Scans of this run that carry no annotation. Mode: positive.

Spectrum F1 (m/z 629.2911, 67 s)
* 501.2321=999
* 331.1602=225
* 502.2319=221
* 388.1851=168
* 86.0610=122
* 355.1633=117
* 242.1105=94
* 213.0922=93
* 152.0569=91
* 302.0200=89
* 626.2912=84
* 234.1065=83
* 171.0765=76
* 629.2933=74

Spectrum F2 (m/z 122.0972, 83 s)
* 103.0555=999
* 105.0707=971
* 79.0549=899
* 77.0393=627
* 106.0743=220
* 95.0509=189
* 104.0594=90
* 105.0434=84
* 120.0829=63
* 78.9844=55
* 80.0593=50
* 78.0392=48
* 91.0562=43
* 102.9916=30

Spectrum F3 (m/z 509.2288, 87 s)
* 318.1299=999
* 86.0591=519
* 319.1337=421
* 171.0779=371
* 145.0606=217
* 172.0819=200
* 143.0832=182
* 113.0731=142
* 243.1235=137
* 226.1228=131
* 345.1849=114
* 345.0485=112
* 242.1182=107
* 357.1704=107

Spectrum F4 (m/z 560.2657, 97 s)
* 280.1190=999
* 262.1075=223
* 281.1199=156
* 115.0409=135
* 544.2088=111
* 234.1105=104
* 401.1810=98
* 189.0868=92
* 166.0874=85
* 244.0963=79
* 412.1532=79
* 260.1224=77
* 97.0313=73
* 298.1230=68

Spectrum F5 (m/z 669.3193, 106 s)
* 511.2527=999
* 337.1527=249
* 414.2007=234
* 266.1140=226
* 426.1957=172
* 313.1499=170
* 623.7138=149
* 189.0925=146
* 112.0532=139
* 334.0435=134
* 651.2713=131
* 299.0662=126
* 512.2544=118
* 155.0852=113

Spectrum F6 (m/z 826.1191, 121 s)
* 622.0288=999
* 188.0719=466
* 623.0322=145
* 205.0984=101
* 189.0751=47
* 540.0066=31
* 146.0602=23
* 624.0382=22

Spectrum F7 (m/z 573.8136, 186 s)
* 474.7432=999
* 475.2454=526
* 171.1523=310
* 169.1330=282
* 426.7163=238
* 426.2157=211
* 129.1013=174
* 217.1351=164
* 213.1624=159
* 362.2400=154
* 86.0952=149
* 197.1285=142
* 136.0737=134
* 152.0578=127

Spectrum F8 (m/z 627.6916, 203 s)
* 624.0301=999
* 292.1389=404
* 86.0961=402
* 625.0188=226
* 333.0669=191
* 318.1761=188
* 361.7434=188
* 624.1613=183
* 255.1749=175
* 136.0764=173
* 451.3927=173
* 541.0139=160
* 625.2433=160
* 625.3820=150

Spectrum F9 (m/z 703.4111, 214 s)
* 86.0980=999
* 227.1749=242
* 136.0771=236
* 644.0088=225
* 421.1737=206
* 609.3256=182
* 233.1000=176
* 231.1729=160
* 439.2625=152
* 324.2259=144
* 120.0804=141
* 614.6754=141
* 173.0509=138
* 326.1743=133

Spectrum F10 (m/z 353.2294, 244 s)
* 353.2307=999
* 337.0125=175
* 158.9672=162
* 292.8922=123
* 79.0562=109
* 247.1346=100
* 168.0075=93
* 160.9897=91
* 167.9747=91
* 235.0088=91
* 313.9007=89
* 117.0582=86
* 248.8900=86
* 307.9472=86

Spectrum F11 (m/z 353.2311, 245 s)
* 353.2281=999
* 247.9358=186
* 215.1465=131
* 316.6844=131
* 250.0674=127
* 275.1311=121
* 80.9472=119
* 275.8700=116
* 287.1033=110
* 335.1930=110
* 225.1626=97
* 204.1017=95
* 211.9701=93
* 286.9484=93

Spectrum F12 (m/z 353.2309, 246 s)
* 353.2296=999
* 186.1451=81
* 331.1299=81
* 309.2092=67
* 307.0829=66
* 173.1305=64
* 258.0413=64
* 98.0988=62
* 221.0813=62
* 246.9495=62
* 190.1222=61
* 184.1311=59
* 129.0672=58
* 281.0824=54

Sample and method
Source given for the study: multiple bacteria species
Instrument: maXis
Time: 72 h anaerobic incubation
Extract: methanol
Material: bacterial culture
Strain: Collinsella sp. 4_8_47FAA
Medium: fecal culture medium with bile salts
Method: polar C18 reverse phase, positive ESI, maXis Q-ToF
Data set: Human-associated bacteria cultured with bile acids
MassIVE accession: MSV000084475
